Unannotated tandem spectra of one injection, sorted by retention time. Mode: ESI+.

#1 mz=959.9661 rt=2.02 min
Peak m/z | 959.969 | 957.974 | 395.484 | 271.140 | 866.975 | 785.123 | 353.008 | 589.908 | 665.679 | 273.078 | 478.090 | 855.186 | 681.505 | 921.991 | 825.964 | 156.070 | 661.854 | 764.255 | 574.828 | 582.762 | 761.387 | 786.877
Intensity | 100 | 16 | 13 | 12 | 12 | 11 | 11 | 10 | 10 | 9 | 9 | 9 | 9 | 9 | 8 | 8 | 8 | 8 | 7 | 7 | 7 | 7

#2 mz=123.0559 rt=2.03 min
Peak m/z | 123.056 | 113.965 | 88.024 | 106.030 | 100.021 | 121.033 | 117.957 | 99.948
Intensity | 100 | 9 | 6 | 5 | 3 | 3 | 2 | 2

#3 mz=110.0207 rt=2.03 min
Peak m/z | 87.006 | 96.011 | 99.013 | 78.006 | 86.003 | 95.013 | 79.018 | 105.020 | 98.976
Intensity | 100 | 66 | 58 | 41 | 19 | 18 | 14 | 12 | 11

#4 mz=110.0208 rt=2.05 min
Peak m/z | 87.006 | 96.011 | 77.999 | 99.013 | 82.997 | 95.013 | 88.002 | 99.955
Intensity | 100 | 71 | 33 | 15 | 13 | 12 | 9 | 7

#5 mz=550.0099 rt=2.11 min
Peak m/z | 526.992 | 526.505 | 527.496 | 115.959 | 527.996 | 378.449 | 133.971 | 538.507 | 543.958 | 167.933 | 302.930 | 229.918 | 237.974 | 519.511 | 405.401 | 527.040 | 135.002 | 300.918 | 431.945 | 496.510 | 233.012 | 266.033
Intensity | 100 | 72 | 60 | 28 | 21 | 16 | 13 | 13 | 13 | 11 | 11 | 10 | 10 | 10 | 10 | 10 | 10 | 9 | 9 | 9 | 9 | 9

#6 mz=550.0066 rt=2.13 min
Peak m/z | 526.500 | 526.996 | 115.960 | 133.972 | 527.496 | 538.507 | 131.003 | 531.495 | 533.500 | 201.031 | 540.513 | 541.011 | 419.894 | 114.961 | 297.924 | 321.932 | 328.905 | 416.178 | 204.967 | 472.050 | 525.518 | 391.938
Intensity | 100 | 96 | 28 | 25 | 25 | 24 | 22 | 19 | 18 | 17 | 15 | 15 | 14 | 14 | 13 | 13 | 13 | 13 | 13 | 13 | 13 | 13

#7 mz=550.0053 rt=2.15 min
Peak m/z | 526.990 | 526.504 | 527.480 | 228.911 | 454.934 | 115.961 | 489.483 | 538.506 | 321.931 | 540.443 | 505.901 | 256.961 | 417.691 | 452.481 | 349.937 | 297.886 | 131.976 | 245.878 | 509.006 | 98.977 | 391.157 | 234.964
Intensity | 100 | 58 | 29 | 20 | 19 | 17 | 17 | 17 | 16 | 16 | 14 | 14 | 13 | 13 | 13 | 12 | 12 | 12 | 12 | 12 | 12 | 11

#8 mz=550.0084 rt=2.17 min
Peak m/z | 526.995 | 526.506 | 531.517 | 525.993 | 405.143 | 517.950 | 527.999 | 539.007 | 451.099 | 498.494 | 149.017 | 132.931 | 133.969 | 151.979 | 257.973 | 324.080 | 454.509 | 115.952 | 256.969 | 187.944 | 246.915 | 369.947
Intensity | 100 | 76 | 37 | 21 | 16 | 16 | 16 | 16 | 15 | 15 | 13 | 13 | 13 | 13 | 12 | 12 | 12 | 11 | 11 | 11 | 11 | 11

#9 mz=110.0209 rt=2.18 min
Peak m/z | 87.005 | 99.013 | 96.011 | 100.033 | 78.001 | 82.998 | 99.948
Intensity | 100 | 52 | 36 | 13 | 12 | 10 | 5

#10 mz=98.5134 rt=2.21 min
Peak m/z | 87.005 | 96.010 | 77.983 | 87.920 | 90.946 | 92.950
Intensity | 100 | 50 | 16 | 15 | 14 | 14

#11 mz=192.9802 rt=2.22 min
Peak m/z | 192.981 | 150.976 | 107.047 | 132.962 | 164.971 | 131.955 | 150.932 | 129.954 | 135.049 | 103.028 | 162.993 | 173.960 | 170.943 | 183.016 | 150.900
Intensity | 100 | 74 | 61 | 56 | 52 | 50 | 48 | 44 | 44 | 43 | 39 | 31 | 30 | 30 | 24

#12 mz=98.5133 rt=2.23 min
Peak m/z | 87.005 | 96.011 | 78.001
Intensity | 100 | 64 | 17

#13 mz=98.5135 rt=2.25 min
Peak m/z | 87.006 | 96.008 | 78.000 | 90.934
Intensity | 100 | 59 | 30 | 19

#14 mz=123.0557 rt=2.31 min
Peak m/z | 123.057 | 113.965 | 114.993 | 121.054 | 105.068 | 102.945 | 114.968
Intensity | 100 | 24 | 8 | 6 | 4 | 4 | 4

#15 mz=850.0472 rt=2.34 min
Peak m/z | 808.005 | 850.051 | 807.773 | 809.021 | 391.938 | 462.010 | 155.980 | 359.948 | 242.947 | 504.983 | 477.979 | 487.868 | 580.891 | 719.478 | 561.974 | 247.887 | 348.974 | 467.899 | 409.844 | 563.956 | 145.041 | 417.924
Intensity | 100 | 53 | 14 | 14 | 11 | 11 | 11 | 10 | 10 | 10 | 9 | 9 | 9 | 9 | 8 | 8 | 8 | 8 | 7 | 7 | 7 | 7

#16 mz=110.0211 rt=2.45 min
Peak m/z | 87.006 | 96.011 | 82.998 | 78.000 | 99.017 | 86.008 | 105.011 | 98.008 | 104.940
Intensity | 100 | 62 | 28 | 22 | 13 | 12 | 9 | 6 | 5

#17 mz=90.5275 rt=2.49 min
Peak m/z | 87.005 | 82.997 | 79.020 | 88.027
Intensity | 100 | 13 | 9 | 9

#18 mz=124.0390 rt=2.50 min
Peak m/z | 124.041 | 113.963 | 99.949 | 84.962 | 112.965
Intensity | 100 | 47 | 17 | 13 | 7

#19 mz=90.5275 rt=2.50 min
Peak m/z | 87.005 | 78.002 | 88.024 | 79.021
Intensity | 100 | 25 | 10 | 9

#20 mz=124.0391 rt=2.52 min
Peak m/z | 124.040 | 81.069
Intensity | 100 | 5

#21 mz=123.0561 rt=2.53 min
Peak m/z | 123.057 | 113.964 | 79.018 | 88.023 | 80.044 | 100.013 | 109.938
Intensity | 100 | 10 | 8 | 7 | 6 | 6 | 5

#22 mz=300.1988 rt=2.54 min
Peak m/z | 300.200 | 193.142 | 202.110 | 143.100 | 216.119 | 125.091 | 217.114 | 95.088 | 291.155 | 209.024 | 222.124 | 257.981 | 260.004 | 250.158 | 253.961 | 283.267 | 223.998 | 245.126 | 234.156 | 257.246 | 258.249 | 81.071
Intensity | 100 | 28 | 25 | 15 | 15 | 14 | 14 | 13 | 12 | 11 | 11 | 11 | 11 | 11 | 11 | 11 | 10 | 10 | 10 | 10 | 10 | 9

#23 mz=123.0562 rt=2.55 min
Peak m/z | 123.057 | 113.965 | 90.947 | 118.030 | 99.950 | 84.058
Intensity | 100 | 23 | 9 | 6 | 4 | 3

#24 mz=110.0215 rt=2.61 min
Peak m/z | 87.005 | 96.011 | 99.013 | 88.024 | 77.999
Intensity | 100 | 60 | 32 | 20 | 19

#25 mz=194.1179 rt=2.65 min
Peak m/z | 194.115 | 135.042 | 192.125 | 171.987 | 140.998 | 153.009 | 170.982 | 153.063 | 164.963 | 164.986
Intensity | 100 | 28 | 15 | 13 | 9 | 9 | 9 | 8 | 8 | 5

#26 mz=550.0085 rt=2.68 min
Peak m/z | 526.997 | 526.510 | 527.986 | 115.959 | 133.977 | 539.496 | 431.495 | 215.940 | 528.484 | 321.920 | 531.503 | 319.927 | 511.192 | 516.172 | 352.987 | 528.997 | 471.501 | 474.850 | 277.925 | 398.965 | 449.516 | 526.121
Intensity | 100 | 78 | 32 | 23 | 18 | 18 | 14 | 13 | 13 | 12 | 12 | 11 | 11 | 11 | 11 | 11 | 10 | 10 | 10 | 10 | 10 | 10

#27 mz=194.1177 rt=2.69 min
Peak m/z | 194.120 | 164.988 | 130.997 | 148.993 | 147.113 | 182.116 | 130.966 | 178.026 | 158.995 | 166.019 | 109.926 | 152.934 | 165.034 | 111.868 | 179.087 | 100.965 | 153.980 | 177.017 | 174.981 | 142.953 | 120.080
Intensity | 100 | 40 | 16 | 14 | 13 | 13 | 13 | 13 | 12 | 12 | 11 | 11 | 10 | 10 | 10 | 9 | 9 | 9 | 8 | 7 | 5

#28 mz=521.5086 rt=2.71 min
Peak m/z | 507.502 | 498.494 | 507.994 | 433.234 | 474.229 | 247.942 | 329.991 | 395.975 | 377.975 | 246.970 | 149.012 | 352.043 | 500.593 | 508.342 | 266.042 | 311.908 | 442.488 | 479.427 | 480.499 | 400.062 | 424.940 | 487.969
Intensity | 100 | 99 | 36 | 22 | 20 | 17 | 17 | 16 | 15 | 15 | 15 | 15 | 15 | 15 | 14 | 14 | 14 | 13 | 13 | 13 | 13 | 13

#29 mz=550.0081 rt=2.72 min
Peak m/z | 526.995 | 526.509 | 528.003 | 115.958 | 525.999 | 527.498 | 519.499 | 149.009 | 113.964 | 538.495 | 532.015 | 535.513 | 545.964 | 531.503 | 311.182 | 509.480 | 514.727 | 376.848 | 494.954 | 528.981 | 537.681 | 120.956
Intensity | 100 | 47 | 12 | 12 | 11 | 11 | 10 | 9 | 8 | 8 | 8 | 8 | 8 | 7 | 7 | 6 | 6 | 6 | 6 | 6 | 6 | 5

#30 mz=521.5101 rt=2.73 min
Peak m/z | 498.492 | 507.500 | 509.994 | 498.416 | 498.746 | 368.957 | 330.718 | 489.477 | 287.973 | 395.850 | 480.102 | 238.934 | 442.983 | 186.986 | 256.973 | 498.956 | 318.938 | 333.870 | 456.972 | 507.989 | 423.014 | 289.098
Intensity | 100 | 68 | 48 | 27 | 18 | 17 | 17 | 16 | 16 | 16 | 16 | 15 | 15 | 14 | 14 | 14 | 14 | 13 | 13 | 13 | 12 | 12

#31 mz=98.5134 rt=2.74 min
Peak m/z | 87.005 | 79.004
Intensity | 100 | 20

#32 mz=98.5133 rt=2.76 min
Peak m/z | 96.010 | 97.010 | 87.005 | 86.009
Intensity | 100 | 25 | 23 | 11

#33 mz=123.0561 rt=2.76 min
Peak m/z | 123.057 | 113.966 | 121.029 | 88.025 | 78.038
Intensity | 100 | 11 | 6 | 6 | 4

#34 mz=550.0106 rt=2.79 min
Peak m/z | 526.992 | 526.505 | 115.959 | 149.012 | 179.028 | 159.008 | 133.972 | 517.999 | 266.021 | 301.900 | 451.948 | 531.483 | 341.935 | 525.983 | 167.020 | 375.928 | 441.856 | 503.047 | 229.923 | 131.003 | 431.942 | 130.049
Intensity | 100 | 36 | 15 | 13 | 11 | 10 | 9 | 9 | 9 | 9 | 9 | 8 | 8 | 8 | 8 | 7 | 7 | 7 | 7 | 7 | 7 | 7

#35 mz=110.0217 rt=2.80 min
Peak m/z | 87.005 | 96.011 | 86.010 | 95.015 | 100.018 | 78.001 | 98.954 | 99.016
Intensity | 100 | 63 | 31 | 29 | 29 | 24 | 14 | 14

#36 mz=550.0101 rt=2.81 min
Peak m/z | 526.502 | 526.999 | 527.502 | 470.993 | 538.507 | 167.023 | 161.006 | 275.004 | 531.493 | 149.011 | 199.005 | 203.845 | 95.014 | 531.726 | 320.980 | 338.677 | 421.123 | 437.442 | 477.852 | 542.504 | 93.018 | 151.943
Intensity | 100 | 89 | 54 | 33 | 26 | 23 | 20 | 20 | 19 | 18 | 17 | 15 | 15 | 15 | 14 | 14 | 14 | 14 | 14 | 14 | 13 | 13

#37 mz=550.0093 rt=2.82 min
Peak m/z | 526.991 | 526.498 | 115.958 | 531.503 | 131.003 | 536.020 | 527.480 | 527.504 | 229.923 | 247.935 | 505.554 | 294.086 | 515.480 | 516.132 | 541.519 | 250.931 | 351.141 | 305.830 | 342.920 | 499.497 | 547.969 | 528.008
Intensity | 100 | 56 | 40 | 24 | 23 | 17 | 17 | 17 | 16 | 14 | 13 | 12 | 11 | 11 | 11 | 11 | 11 | 10 | 10 | 10 | 10 | 10

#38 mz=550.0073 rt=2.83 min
Peak m/z | 526.992 | 526.511 | 115.960 | 133.972 | 531.506 | 453.954 | 527.496 | 247.933 | 519.513 | 247.012 | 538.538 | 141.000 | 338.007 | 403.170 | 249.930 | 479.030 | 502.511 | 541.011 | 236.006 | 361.428 | 114.950 | 434.750
Intensity | 100 | 50 | 39 | 24 | 23 | 21 | 21 | 18 | 16 | 15 | 13 | 12 | 12 | 12 | 11 | 11 | 11 | 10 | 10 | 10 | 10 | 10

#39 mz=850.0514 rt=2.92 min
Peak m/z | 807.998 | 809.019 | 595.295 | 675.978 | 573.916 | 850.057 | 245.937 | 773.988 | 413.453 | 557.765 | 504.891 | 486.715 | 712.312 | 770.671 | 186.121 | 539.012 | 691.312 | 134.992 | 258.961 | 370.974 | 634.568 | 107.034
Intensity | 100 | 34 | 23 | 22 | 17 | 16 | 15 | 15 | 14 | 14 | 14 | 13 | 13 | 13 | 12 | 11 | 11 | 11 | 11 | 11 | 11 | 10

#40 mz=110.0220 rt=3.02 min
Peak m/z | 96.010 | 87.004 | 79.022 | 92.883 | 99.013 | 97.004 | 77.998
Intensity | 100 | 54 | 27 | 26 | 17 | 11 | 8

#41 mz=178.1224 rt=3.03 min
Peak m/z | 178.125 | 91.064 | 119.051 | 116.987 | 148.045 | 132.966 | 158.921 | 130.091 | 98.985 | 95.016 | 98.973 | 157.045 | 112.992 | 168.985 | 159.005 | 97.996 | 131.001
Intensity | 100 | 16 | 14 | 13 | 13 | 10 | 10 | 9 | 9 | 8 | 8 | 8 | 8 | 7 | 6 | 6 | 6

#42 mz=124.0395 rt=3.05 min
Peak m/z | 124.041 | 113.965 | 112.020 | 99.949 | 107.033
Intensity | 100 | 20 | 9 | 8 | 6

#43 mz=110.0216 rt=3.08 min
Peak m/z | 87.005 | 78.000 | 99.949 | 96.011 | 99.015 | 108.022 | 98.977
Intensity | 100 | 36 | 9 | 8 | 8 | 7 | 5

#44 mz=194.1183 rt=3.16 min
Peak m/z | 194.120 | 135.043 | 149.018 | 157.010 | 177.013 | 151.020 | 162.960 | 131.003 | 176.931 | 111.979 | 129.992 | 89.058
Intensity | 100 | 44 | 29 | 17 | 16 | 15 | 11 | 10 | 9 | 6 | 5 | 5

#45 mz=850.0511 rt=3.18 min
Peak m/z | 807.995 | 850.043 | 809.019 | 710.637 | 563.974 | 573.915 | 590.486 | 521.886 | 364.968 | 416.995 | 447.768 | 547.191 | 676.984 | 440.001 | 663.856 | 715.950 | 483.472 | 652.015 | 720.231 | 754.856 | 291.943 | 425.775
Intensity | 100 | 37 | 19 | 12 | 11 | 10 | 9 | 9 | 9 | 9 | 9 | 9 | 9 | 8 | 8 | 8 | 8 | 8 | 8 | 8 | 7 | 7

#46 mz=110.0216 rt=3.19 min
Peak m/z | 87.007 | 99.015 | 86.010 | 96.008 | 100.012 | 98.017 | 78.002 | 95.031 | 106.017
Intensity | 100 | 84 | 62 | 39 | 38 | 31 | 30 | 28 | 20

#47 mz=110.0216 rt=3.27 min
Peak m/z | 87.006 | 96.010 | 105.018 | 99.014 | 77.998 | 108.015
Intensity | 100 | 82 | 47 | 40 | 28 | 20

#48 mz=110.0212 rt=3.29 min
Peak m/z | 87.006 | 96.012 | 99.015 | 78.002 | 86.007 | 96.997 | 99.950
Intensity | 100 | 29 | 22 | 16 | 13 | 11 | 7

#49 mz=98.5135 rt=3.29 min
Peak m/z | 87.006 | 96.009 | 78.001 | 86.009
Intensity | 100 | 43 | 35 | 15

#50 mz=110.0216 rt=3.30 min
Peak m/z | 87.005 | 99.014 | 96.012 | 78.004 | 89.009 | 99.951 | 86.010
Intensity | 100 | 68 | 47 | 18 | 16 | 16 | 15

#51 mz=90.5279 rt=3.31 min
Peak m/z | 87.006 | 88.023 | 87.506 | 88.523 | 85.525
Intensity | 100 | 30 | 7 | 6 | 6

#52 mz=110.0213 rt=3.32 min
Peak m/z | 99.014 | 87.005 | 86.007 | 90.008 | 99.954 | 82.998 | 96.011 | 97.991
Intensity | 100 | 91 | 44 | 32 | 30 | 26 | 24 | 18

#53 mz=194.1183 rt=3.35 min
Peak m/z | 194.122 | 135.045 | 153.035 | 176.142 | 164.999 | 171.987 | 163.989 | 133.083 | 128.987 | 151.934 | 170.943 | 85.105 | 125.964 | 131.003 | 159.008 | 116.001 | 109.993
Intensity | 100 | 26 | 9 | 9 | 9 | 9 | 8 | 8 | 7 | 7 | 7 | 7 | 7 | 6 | 6 | 5 | 5

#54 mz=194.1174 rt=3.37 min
Peak m/z | 194.114 | 135.042 | 169.108 | 146.968 | 185.020 | 154.093 | 151.003 | 153.982 | 134.996 | 161.012 | 183.120 | 89.059 | 168.978 | 151.971 | 167.022 | 180.909
Intensity | 100 | 84 | 14 | 13 | 12 | 12 | 11 | 10 | 10 | 10 | 10 | 10 | 10 | 9 | 8 | 7

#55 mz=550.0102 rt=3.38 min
Peak m/z | 526.998 | 526.509 | 115.964 | 531.516 | 527.499 | 519.509 | 533.500 | 432.953 | 453.947 | 321.924 | 422.906 | 247.934 | 231.931 | 421.241 | 433.976 | 546.283 | 531.458 | 234.165 | 538.508 | 119.963 | 304.149 | 212.915
Intensity | 100 | 65 | 32 | 30 | 30 | 26 | 24 | 19 | 19 | 18 | 18 | 17 | 17 | 17 | 15 | 15 | 15 | 14 | 14 | 13 | 13 | 12

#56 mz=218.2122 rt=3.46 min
Peak m/z | 218.213 | 195.015 | 155.086 | 172.009 | 81.071 | 153.947 | 208.866 | 177.011 | 199.004 | 197.010 | 118.085 | 195.068 | 108.960 | 143.120 | 194.988 | 176.955 | 149.010 | 167.024 | 98.977 | 147.990 | 175.954 | 173.138
Intensity | 100 | 17 | 13 | 13 | 12 | 11 | 11 | 10 | 10 | 10 | 9 | 9 | 8 | 8 | 8 | 7 | 7 | 7 | 6 | 6 | 6 | 5

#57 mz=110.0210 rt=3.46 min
Peak m/z | 87.006 | 96.011 | 99.018 | 78.001 | 91.906 | 93.959 | 86.007
Intensity | 100 | 59 | 35 | 27 | 18 | 15 | 12

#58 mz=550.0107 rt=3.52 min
Peak m/z | 526.999 | 526.504 | 531.509 | 527.495 | 115.959 | 540.509 | 311.848 | 133.967 | 538.513 | 532.022 | 149.018 | 362.937 | 525.996 | 382.428 | 388.003 | 536.992 | 159.013 | 151.011 | 317.062 | 357.913 | 152.001 | 313.871
Intensity | 100 | 66 | 17 | 17 | 17 | 15 | 11 | 10 | 9 | 9 | 8 | 8 | 7 | 7 | 7 | 6 | 6 | 6 | 6 | 6 | 5 | 5

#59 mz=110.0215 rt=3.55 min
Peak m/z | 87.006 | 78.001 | 95.014 | 96.988 | 96.010 | 108.020 | 99.013
Intensity | 100 | 41 | 23 | 20 | 18 | 17 | 11

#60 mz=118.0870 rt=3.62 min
Peak m/z | 118.087 | 113.968
Intensity | 100 | 8

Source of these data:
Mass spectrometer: maXis
Run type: blank
Data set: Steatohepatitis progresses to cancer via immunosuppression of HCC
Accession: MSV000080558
